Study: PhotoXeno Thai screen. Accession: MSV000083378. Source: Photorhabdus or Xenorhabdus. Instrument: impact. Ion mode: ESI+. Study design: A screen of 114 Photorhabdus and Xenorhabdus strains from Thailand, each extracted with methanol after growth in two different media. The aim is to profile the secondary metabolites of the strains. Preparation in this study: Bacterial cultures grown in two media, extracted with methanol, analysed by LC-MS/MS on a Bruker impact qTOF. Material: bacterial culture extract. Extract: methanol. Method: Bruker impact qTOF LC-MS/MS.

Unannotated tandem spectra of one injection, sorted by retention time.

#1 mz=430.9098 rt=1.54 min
m/e,relative abundance
175.0339,100
244.1284,57
226.9521,41
158.9641,29
179.1175,18
287.0418,17
147.0761,17
231.1108,12
305.0555,9
239.1484,8
162.0915,8
238.1665,7
173.1289,7
217.1159,7
180.1204,6
221.1405,6
336.1903,5
227.1022,5

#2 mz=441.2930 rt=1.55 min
m/e,relative abundance
230.1137,100
175.0338,75
244.1299,55
441.2975,42
231.1113,29
147.0761,20
213.0865,13
173.1289,11
215.1136,9
227.1004,8
245.1308,8
133.0602,8
273.0815,7
185.1659,7
315.1585,7
110.0706,6
215.1400,6
250.1162,6

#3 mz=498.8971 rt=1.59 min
m/e,relative abundance
175.0342,100
273.0829,20
187.1080,13
215.1151,9
176.0371,8
327.0798,8

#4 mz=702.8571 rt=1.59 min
m/e,relative abundance
175.0341,100
425.1270,31
273.0826,22
479.1234,15
476.2453,9
577.1698,9
477.1916,8
327.0814,8
176.0370,7
298.1184,6
441.2949,6
701.3310,6
477.2541,5
426.1307,4
251.1030,4
574.2101,4

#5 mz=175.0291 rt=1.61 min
m/e,relative abundance
110.0592,100
149.1068,33
130.0649,16
150.0910,8
151.1219,8
121.0753,6
161.1069,6
118.0636,5
133.0750,5
132.0792,5
150.1083,4
162.1153,4

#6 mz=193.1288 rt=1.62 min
m/e,relative abundance
164.1070,100
150.0909,53
162.1150,28
136.1115,19
176.1067,17
108.0799,13
120.0803,11
165.1095,11
134.0838,11
161.1074,11
122.0599,10
148.1114,10
106.0645,9
148.0755,8
132.0801,8
136.0748,7
105.0694,5
133.0755,5

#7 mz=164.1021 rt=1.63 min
m/e,relative abundance
108.0796,100
136.1114,86
134.0952,81
120.0800,62
150.0911,59
106.0652,33
136.0758,28
98.0954,25
121.0851,20
122.0945,19
96.0796,18
161.1068,18
105.0420,17
103.0511,17
109.0512,15
118.0620,15
132.0798,14
122.0588,14

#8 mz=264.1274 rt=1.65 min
m/e,relative abundance
107.0481,100
136.0749,44
98.0593,18
154.0727,16
155.0808,15
110.0703,14
244.1653,13
147.1116,13
113.0711,12
129.1007,12
130.0854,11
157.1334,10
108.0515,8
97.9674,7
137.0767,6
119.0488,6
188.1083,5
104.0526,5

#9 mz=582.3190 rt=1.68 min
m/e,relative abundance
129.1022,100
582.3233,56
175.0338,31
215.1395,31
352.1474,18
240.1330,11
343.2352,9
251.0992,8
351.1669,8
368.1916,8
216.1405,7
303.1001,7
352.0496,7
298.1175,6
110.0703,6
133.0599,6
201.1237,5
183.1494,5

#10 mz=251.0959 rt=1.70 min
m/e,relative abundance
175.0342,100
112.0752,65
152.0314,48
176.1083,35
110.0717,34
193.1319,32
249.1233,31
148.0754,29
231.1491,28
251.0979,25
150.0910,25
102.1269,24
194.1175,19
96.0787,18
100.0743,17
191.1542,17
130.0650,16
249.2069,16

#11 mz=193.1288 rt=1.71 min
m/e,relative abundance
164.1071,100
150.0909,55
136.1116,21
176.1072,19
162.1150,14
122.0594,12
108.0800,12
165.1102,12
120.0800,11
148.1117,11
134.0948,9
148.0751,9
106.0645,8
132.0808,7
105.0692,7
134.0591,6
136.0755,6
151.0940,5

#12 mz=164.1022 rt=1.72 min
m/e,relative abundance
134.0956,100
136.1117,72
108.0804,55
150.0905,47
120.0790,42
122.0598,34
136.0747,32
106.0651,16
107.0728,15
148.0757,14
135.0988,12
109.0520,11
96.0798,10
105.0441,10
130.0656,9
146.0965,8
118.0671,8
133.0747,8

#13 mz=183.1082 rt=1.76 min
m/e,relative abundance
110.0592,100
179.1180,31
111.0622,14
118.0641,13
180.1206,11
115.0533,7
117.0570,7
143.0725,7
150.0907,6
122.0949,6

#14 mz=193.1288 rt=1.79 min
m/e,relative abundance
164.1069,100
150.0907,56
176.1071,20
136.1115,17
108.0798,11
122.0594,11
148.1115,11
165.1101,11
120.0799,9
148.0747,8
134.0950,7
106.0644,7
162.1155,6
151.0942,6
134.0590,6
136.0750,5
105.0687,5
132.0806,5

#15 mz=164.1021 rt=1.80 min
m/e,relative abundance
134.0957,100
108.0800,96
136.1117,86
120.0805,70
150.0909,56
136.0746,32
122.0599,30
106.0642,24
118.0636,23
121.0872,16
135.1008,15
107.0714,14
103.0527,11
137.1137,11
122.0951,11
134.0590,10
149.0821,10
98.0959,10

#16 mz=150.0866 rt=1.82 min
m/e,relative abundance
103.0529,100
107.0481,72
122.0599,61
135.0908,47
106.0643,41
117.0573,41
123.0895,38
122.0955,36
121.0756,35
107.0593,34
122.0848,34
134.0605,34
109.0517,34
118.0641,32
123.0633,30
105.0679,26
105.0437,22
148.0749,20

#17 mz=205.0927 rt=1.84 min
m/e,relative abundance
118.0646,100
146.0594,66
143.0719,42
117.0571,35
115.0528,34
132.0804,26
144.0800,25
142.0654,18
130.0646,16
177.1021,16
121.0755,13
159.0907,13
119.0675,11
188.0705,9
99.0543,9
147.0621,8
116.0576,8
149.1071,7

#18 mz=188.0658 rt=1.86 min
m/e,relative abundance
164.1070,100
150.0907,53
136.1116,20
176.1070,19
122.0593,12
108.0796,12
120.0801,11
148.1114,10
148.0750,9
132.0800,8
106.0642,7
134.0959,7
105.0690,7
118.0647,7
136.0751,6
134.0594,5
117.0568,4

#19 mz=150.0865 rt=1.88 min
m/e,relative abundance
150.0904,100
122.0597,73
103.0530,24
109.0514,21
117.0564,16
106.0646,13
105.0450,13
123.0904,12
120.0804,11
134.0582,11
107.0479,11
118.0626,10
135.0906,9
132.0816,9
122.0952,9
104.0491,7
121.0733,7
123.0625,7

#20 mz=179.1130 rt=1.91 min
m/e,relative abundance
149.1069,100
110.0591,67
121.0753,31
161.1074,21
120.0799,19
106.0640,14
150.1050,12
148.0992,12
133.0755,10
135.0915,8
134.0951,8
130.0646,8
132.0802,8
176.1084,7
104.0490,7
103.0537,7
118.0639,6
151.1228,6

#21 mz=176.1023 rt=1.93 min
m/e,relative abundance
149.1070,100
121.0759,31
110.0593,19
161.1075,18
148.1007,10
130.0644,10
104.0486,9
135.0914,9
120.0801,9
134.0953,8
132.0800,8
132.0440,8
118.0636,8
150.1055,8
133.0750,7
117.0563,7
106.0639,7
128.0484,5

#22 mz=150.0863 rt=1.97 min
m/e,relative abundance
122.0593,100
103.0534,46
117.0564,24
107.0481,21
95.0489,19
109.0516,17
106.0647,17
122.0952,12
130.0643,12
134.0595,11
105.0694,11
105.0433,10
135.0919,9
123.0924,9
118.0642,8
122.0830,8
123.0631,8
121.0506,8

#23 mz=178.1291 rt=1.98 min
m/e,relative abundance
149.1067,100
121.0753,30
161.1073,22
148.0984,12
110.0594,11
133.0752,10
150.1079,10
120.0796,9
132.0804,9
106.0638,8
176.1079,8
118.0641,8
135.0913,6
134.0943,5
104.0482,5
130.0645,5
108.0796,5
115.0535,4

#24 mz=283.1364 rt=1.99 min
m/e,relative abundance
162.0913,100
180.1017,42
192.0929,28
179.1178,25
220.0883,24
283.1397,21
136.0753,21
239.1495,16
191.0856,16
223.1072,15
134.0958,14
164.0702,14
191.1542,13
120.0798,12
108.0795,11
163.0947,11
152.1063,9
110.0704,9

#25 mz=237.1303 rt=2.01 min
m/e,relative abundance
150.0905,100
178.0862,71
110.0702,67
167.1178,54
192.1131,50
122.0951,41
177.1028,40
149.1060,39
108.0798,26
120.0798,16
122.0587,16
209.1387,15
166.1338,12
135.0915,10
151.0934,10
164.1179,10
121.0760,9
96.0800,9

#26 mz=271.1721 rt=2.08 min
m/e,relative abundance
164.1071,100
120.0799,63
193.1333,35
150.0909,33
152.1064,27
197.1282,18
180.1013,14
212.1279,14
179.1177,12
176.1074,11
222.1237,11
149.1073,11
165.1103,10
211.1434,10
177.1024,9
252.1132,7
134.0954,7
136.1111,7

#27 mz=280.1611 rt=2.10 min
m/e,relative abundance
120.0800,100
220.0882,41
192.0929,35
191.0857,22
121.0832,17
103.0529,13
110.0700,12
136.0754,11
203.0856,11
128.0690,11
202.0780,10
129.1015,7
164.0710,6
231.1129,6
193.0974,6
205.1004,6
221.0910,6
204.0933,6

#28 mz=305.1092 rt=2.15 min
m/e,relative abundance
172.0759,100
200.1067,84
252.0659,32
226.0859,30
270.0764,24
198.0550,22
226.0500,19
196.0753,19
200.0704,15
217.1342,15
224.0705,15
129.1022,13
110.0703,13
201.1111,12
170.0611,12
140.0696,11
269.0924,11
169.0652,10

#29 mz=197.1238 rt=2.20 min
m/e,relative abundance
164.1071,100
150.0907,58
165.1103,23
136.1116,22
176.1071,19
154.0731,18
108.0797,16
122.0593,14
151.0941,13
148.1111,13
120.0794,13
124.1111,11
98.0591,10
106.0646,10
134.0952,9
100.0743,9
148.0755,7
169.1340,7

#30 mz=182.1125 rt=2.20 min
m/e,relative abundance
149.1066,100
136.1114,85
108.0797,84
121.0873,83
120.0800,75
106.0643,47
164.1069,46
178.1338,37
161.1077,20
150.1096,19
134.0954,17
148.0984,12
107.0700,10
179.1369,10
119.0848,9
122.0936,9
133.0754,8
95.0710,8

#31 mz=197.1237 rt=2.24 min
m/e,relative abundance
164.1069,100
150.0909,52
154.0730,35
98.0589,25
165.1102,22
124.1114,22
176.1069,21
136.1116,17
169.1334,15
100.0748,14
122.0593,13
148.1114,11
108.0798,10
151.0944,10
120.0802,10
106.0646,9
134.0956,8
141.1381,8

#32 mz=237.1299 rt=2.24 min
m/e,relative abundance
150.0910,100
178.0862,81
177.1020,50
122.0955,47
192.1127,46
167.1178,45
149.1069,37
108.0795,17
122.0590,17
209.1393,16
135.0907,12
151.0940,10
150.0547,9
121.0758,9
164.1179,8
120.0800,8
124.1107,7
110.0699,7

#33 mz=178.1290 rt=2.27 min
m/e,relative abundance
149.1066,100
136.1115,94
121.0876,87
108.0798,86
120.0796,77
164.1070,53
106.0642,45
134.0960,27
161.1077,23
150.1085,12
118.0644,10
107.0712,10
119.0848,9
148.0996,9
122.0926,9
105.0424,7
95.0715,7
110.0588,7

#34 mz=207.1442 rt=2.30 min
m/e,relative abundance
120.0797,100
190.1223,74
187.1224,51
118.0638,43
117.0569,38
136.0748,36
103.0538,35
160.1117,31
100.0740,28
177.1021,25
106.0644,23
205.1344,22
176.1186,20
98.0578,16
96.0438,16
113.1057,16
188.1256,15
154.0732,15

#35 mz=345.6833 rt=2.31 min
m/e,relative abundance
110.0702,100
304.1649,23
129.1020,18
259.1442,17
215.1540,15
120.0801,14
232.1808,11
147.1119,9
244.1662,8
95.0594,6
240.1266,6
130.0854,6
111.0734,6
171.0923,6
260.1759,5
146.0964,5
102.0541,5
122.0707,5

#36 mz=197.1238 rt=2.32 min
m/e,relative abundance
164.1071,100
150.0908,57
154.0732,56
124.1111,48
98.0588,46
165.1101,28
169.1337,24
100.0747,19
176.1071,19
136.1116,19
122.0594,14
141.1380,13
151.0944,13
120.0807,13
148.1120,12
153.0650,12
108.0794,11
148.0755,9

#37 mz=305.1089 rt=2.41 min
m/e,relative abundance
172.0759,100
200.1069,72
252.0654,36
226.0861,31
270.0762,21
217.1334,21
198.0548,18
196.0755,16
226.0500,13
173.0788,13
200.0701,11
201.1102,11
170.0603,11
224.0702,10
198.0914,10
269.0923,10
145.0645,8
169.0652,8

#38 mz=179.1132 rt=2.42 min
m/e,relative abundance
136.1113,100
121.0878,86
120.0801,84
108.0797,81
110.0592,64
164.1067,46
151.1227,40
106.0641,38
151.0868,32
134.0956,27
136.0749,21
119.0850,12
123.0907,12
107.0707,9
109.0825,9
105.0439,9
150.0906,9
103.0531,9

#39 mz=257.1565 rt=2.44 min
m/e,relative abundance
198.1124,100
146.0918,51
107.0481,25
128.0714,20
136.0754,17
199.1161,12
110.0697,7
120.0797,6
129.1019,5
98.0587,5
130.0862,5
154.0739,5

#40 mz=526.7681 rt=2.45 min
m/e,relative abundance
244.1287,100
341.2181,64
203.1026,38
526.7735,27
305.1136,26
343.2329,18
187.1081,16
312.1923,14
215.1388,13
524.2332,13
230.1493,12
244.1642,12
147.0757,11
342.2196,10
227.1382,8
211.1436,8
129.1026,8
270.1441,8

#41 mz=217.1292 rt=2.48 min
m/e,relative abundance
215.1178,100
172.0754,47
110.0700,29
191.0834,21
173.0719,19
174.0780,17
200.1077,15
132.0449,12
115.0530,11
192.0916,11
133.0514,11
159.0680,9
118.0629,9
134.0587,8
145.0642,8
184.0767,7
96.0796,7
106.0627,7

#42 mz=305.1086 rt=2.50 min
m/e,relative abundance
172.0757,100
200.1068,82
252.0655,38
226.0862,31
270.0761,23
217.1334,19
198.0551,18
196.0756,15
226.0499,13
200.0706,12
201.1101,11
170.0604,11
173.0791,11
269.0922,11
224.0707,10
198.0913,10
169.0648,7
145.0643,7

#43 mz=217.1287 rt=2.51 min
m/e,relative abundance
215.1179,100
172.0755,65
173.0723,31
110.0708,28
174.0782,23
200.1069,21
116.0474,17
132.0435,16
107.0478,16
185.0811,13
203.1558,13
119.0488,13
191.0843,13
170.0586,13
186.0821,12
120.0450,11
104.0489,10
155.0603,10

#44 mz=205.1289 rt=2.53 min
m/e,relative abundance
187.1230,100
117.0565,47
160.1120,47
118.0641,42
106.0640,24
145.0758,21
133.0753,11
188.1258,11
161.1148,7
201.1390,6
131.0847,6
99.0907,6
120.0796,5
186.1149,5
132.0785,5
130.0648,4
173.1074,4

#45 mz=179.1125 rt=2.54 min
m/e,relative abundance
136.1115,100
108.0799,95
120.0800,90
121.0877,87
110.0592,55
164.1069,52
106.0638,50
151.1221,32
134.0960,23
151.0863,22
176.1170,15
136.0752,12
119.0844,11
107.0708,10
122.0927,9
96.0792,8
107.0834,8
149.0827,8

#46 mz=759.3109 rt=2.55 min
m/e,relative abundance
305.1128,100
217.1333,24
306.1163,18
261.1233,14
200.1058,9
215.1387,8
270.0755,5
244.1288,5

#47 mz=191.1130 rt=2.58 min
m/e,relative abundance
164.1069,100
150.0907,54
176.1070,19
136.1115,17
148.1114,11
108.0796,11
122.0594,10
165.1096,10
120.0800,10
134.0957,7
148.0753,7
106.0643,7
105.0689,7
132.0801,6
134.0593,5
136.0751,5
151.0944,5
150.1140,5

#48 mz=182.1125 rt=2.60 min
m/e,relative abundance
108.0798,100
136.1116,95
121.0875,90
120.0800,84
164.1072,59
106.0642,48
179.1179,36
110.0591,29
134.0960,19
151.1221,13
149.0830,12
137.1151,11
119.0849,11
95.0710,10
151.0868,10
136.0752,9
107.0707,9
109.0830,8

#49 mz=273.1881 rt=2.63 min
m/e,relative abundance
164.1070,100
197.1285,64
150.0909,34
193.1333,32
172.1078,29
120.0800,16
214.1433,15
130.0855,14
165.1101,14
176.1069,13
99.0908,13
98.0587,13
112.0859,12
169.1340,11
100.0747,10
110.0707,10
130.0639,10
256.1659,7

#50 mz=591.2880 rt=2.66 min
m/e,relative abundance
591.2945,100
110.0703,64
332.1453,61
223.1553,43
424.7166,26
251.1502,24
185.0921,19
235.0930,19
157.0969,17
425.2181,11
411.7278,10
376.1910,10
361.1979,10
240.1348,9
129.1020,9
178.1336,9
474.2525,8
148.0603,8

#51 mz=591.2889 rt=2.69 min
m/e,relative abundance
591.2936,100
332.1452,23
110.0705,7
223.1558,7
424.7173,6
251.1508,5
185.0922,5
235.0927,4
333.1492,4
425.2191,3
474.2495,3
517.7673,3
411.7286,3
425.7225,3
376.1897,2
361.1985,2
215.1382,2
314.1360,2

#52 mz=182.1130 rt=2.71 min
m/e,relative abundance
108.0799,100
136.1114,93
120.0801,88
121.0877,84
179.1181,61
164.1071,58
110.0589,49
106.0641,41
151.1222,25
134.0960,24
151.0865,18
136.0754,13
95.0707,11
107.0718,10
119.0849,10
122.0923,10
137.1153,10
149.0831,9

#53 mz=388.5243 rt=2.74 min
m/e,relative abundance
197.1283,100
193.1337,75
164.1070,14
187.1075,11
298.1909,9
194.1370,8
263.1752,8
255.1481,4

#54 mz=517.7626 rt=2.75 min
m/e,relative abundance
244.1293,100
302.1359,72
215.1391,54
129.1019,32
197.1284,27
244.1646,26
327.1175,25
217.1191,22
259.0941,22
515.3306,20
335.1048,20
187.1088,18
516.2506,16
514.2956,15
241.0857,15
186.1245,14
193.1323,14
245.1333,14

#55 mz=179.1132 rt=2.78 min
m/e,relative abundance
110.0591,100
151.1224,60
151.0861,41
136.0750,34
134.0959,24
106.0644,19
108.0800,18
123.0907,18
120.0805,17
136.1117,14
121.0876,12
150.0910,10
96.0796,9
164.1081,7
111.0628,7
124.0753,6
122.0941,6
152.1260,6

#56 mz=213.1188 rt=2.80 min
m/e,relative abundance
144.0806,100
174.0783,37
173.0710,35
134.0585,13
119.0487,13
143.0730,12
107.0481,10
145.0839,9
130.0651,8
118.0641,7
117.0566,7
106.0639,7
146.0599,6
116.0493,6
128.0492,6
98.0597,6
120.0445,6
133.0519,6

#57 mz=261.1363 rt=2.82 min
m/e,relative abundance
170.0968,100
242.0632,97
245.1659,92
133.0102,86
120.0796,56
199.1232,51
130.0644,47
107.0484,45
136.0755,45
106.0640,42
134.0596,41
147.1125,41
171.0930,40
129.1011,36
98.0586,36
110.0703,36
244.1651,33
121.0278,32

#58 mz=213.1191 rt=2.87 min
m/e,relative abundance
144.0805,100
173.0710,26
174.0791,20
143.0725,17
119.0481,10
134.0597,9
145.0828,9
130.0647,8
133.0523,7
107.0484,7
118.0644,5
128.0500,5
115.0533,5
117.0573,5
187.0862,5

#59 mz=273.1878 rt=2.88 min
m/e,relative abundance
164.1070,100
150.0909,39
193.1335,37
110.0703,35
172.1085,32
120.0800,24
130.0852,17
214.1440,14
165.1104,13
176.1066,11
112.0853,10
136.1115,8
256.1661,7
115.0861,6
151.0939,6
129.1011,5
194.1374,5
148.1102,4

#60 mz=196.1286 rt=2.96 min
m/e,relative abundance
164.1071,100
150.0909,60
176.1072,19
136.1118,18
108.0798,18
122.0595,16
165.1104,14
120.0801,12
148.1119,10
106.0643,9
148.0747,9
105.0689,9
132.0805,8
136.0752,8
151.0941,7
134.0960,7
135.0672,5
134.0591,5

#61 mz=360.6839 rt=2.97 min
m/e,relative abundance
116.0699,100
360.6873,78
110.0705,63
129.1017,48
289.1584,20
156.0767,7
176.1192,7
303.1554,6
251.1504,6
117.0730,6
226.1188,5
355.1616,5
253.1306,5
166.0609,4
235.1195,4
197.1288,4

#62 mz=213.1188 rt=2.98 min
m/e,relative abundance
144.0803,100
173.0709,27
174.0784,27
197.1075,14
119.0480,12
143.0730,11
134.0594,11
98.0587,9
136.0747,7
145.0831,6
130.0649,6
164.1088,5
117.0553,5
103.0539,5
106.0641,5
115.0539,5
175.0823,5
137.1043,4

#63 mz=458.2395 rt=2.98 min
m/e,relative abundance
215.1390,100
217.1182,69
203.1026,28
245.1129,18
216.1434,14
458.2442,14
240.1243,9
218.1215,8
455.2117,4

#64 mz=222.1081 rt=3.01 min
m/e,relative abundance
151.1226,100
179.1172,88
136.0746,47
150.0903,45
100.0748,41
96.0798,34
152.0707,30
134.0951,28
162.0915,25
108.0794,25
151.0864,24
123.0906,24
197.1283,22
110.0682,19
106.0646,19
125.0704,19
132.0803,18
152.1249,18

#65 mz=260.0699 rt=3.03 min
m/e,relative abundance
260.0736,100
170.0958,70
242.0644,62
133.0099,50
171.0921,44
200.1272,37
110.0701,36
154.1222,35
244.1659,32
199.1225,25
144.0800,24
129.1013,22
243.1135,21
143.0726,21
170.0607,21
98.0586,20
120.0796,20
128.0800,20

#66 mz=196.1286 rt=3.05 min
m/e,relative abundance
164.1073,100
150.0910,57
176.1073,20
136.1116,19
108.0799,19
148.1115,14
122.0596,13
165.1098,13
120.0800,12
106.0643,9
105.0689,9
148.0754,8
136.0756,8
132.0802,8
134.0960,8
118.0645,6
134.0594,6
167.1550,5

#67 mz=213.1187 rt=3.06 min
m/e,relative abundance
174.0789,100
173.0712,77
119.0482,52
134.0590,46
98.0601,39
107.0482,29
120.0809,25
106.0642,24
120.0441,24
103.0535,23
133.0518,22
144.0814,20
100.0747,20
95.0481,17
169.0765,16
211.1415,15
114.0902,14
138.1267,13

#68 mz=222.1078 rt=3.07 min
m/e,relative abundance
151.1226,100
179.1183,93
159.0914,73
150.0907,59
136.0755,44
96.0794,42
108.0792,41
192.0697,40
134.0959,38
207.0938,35
191.0851,31
100.0746,31
123.0911,26
122.0961,24
106.0636,23
152.0702,22
160.0995,22
162.0898,22

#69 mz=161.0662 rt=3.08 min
m/e,relative abundance
118.0640,100
144.0442,86
116.0490,61
108.0800,41
136.1115,39
134.0950,29
117.0563,24
120.0805,22
119.0695,11
143.0697,10
115.0528,10
121.0889,9
106.0650,9
130.0657,7
135.0910,6
136.0761,6
132.0804,6
107.0704,5

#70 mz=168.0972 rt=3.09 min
m/e,relative abundance
164.1063,100
136.1125,83
134.0965,61
108.0783,51
124.0981,51
130.0645,43
121.0872,41
106.0645,41
135.0930,39
103.0533,37
136.0753,36
109.0850,36
115.0542,35
96.0692,35
120.0790,32
139.0859,30
117.0556,28
165.1118,26

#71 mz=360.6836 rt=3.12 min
m/e,relative abundance
116.0697,100
360.6878,76
110.0706,70
129.1017,44
289.1588,26
303.1559,10
156.0764,9
197.1282,9
251.1502,8
134.0442,8
166.0614,7
355.1615,6
253.1298,6
226.1183,6
235.1192,6
305.1736,5
244.1303,5
337.1514,5

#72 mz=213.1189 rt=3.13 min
m/e,relative abundance
173.0714,100
174.0786,73
119.0489,40
134.0590,37
107.0477,23
133.0519,15
106.0640,14
146.0605,14
187.0869,11
120.0454,10
161.0706,9
98.0593,8
200.0930,7
175.0818,7
211.1438,6
103.0528,6
116.0488,6
120.0796,5

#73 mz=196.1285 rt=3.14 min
m/e,relative abundance
164.1070,100
150.0910,55
108.0798,24
136.1116,20
176.1072,17
122.0592,14
120.0798,14
165.1104,13
148.1116,13
167.1542,12
132.0803,10
105.0687,9
148.0756,9
136.0752,8
106.0640,8
134.0964,8
151.0940,7
118.0641,5

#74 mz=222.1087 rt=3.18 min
m/e,relative abundance
179.1186,100
151.1228,98
136.0750,42
134.0959,38
100.0743,36
197.1284,33
96.0803,32
150.0909,29
106.0636,23
108.0798,22
191.0859,21
122.0955,21
120.0799,17
123.0912,17
152.0703,17
151.0863,15
110.0697,15
132.0433,15
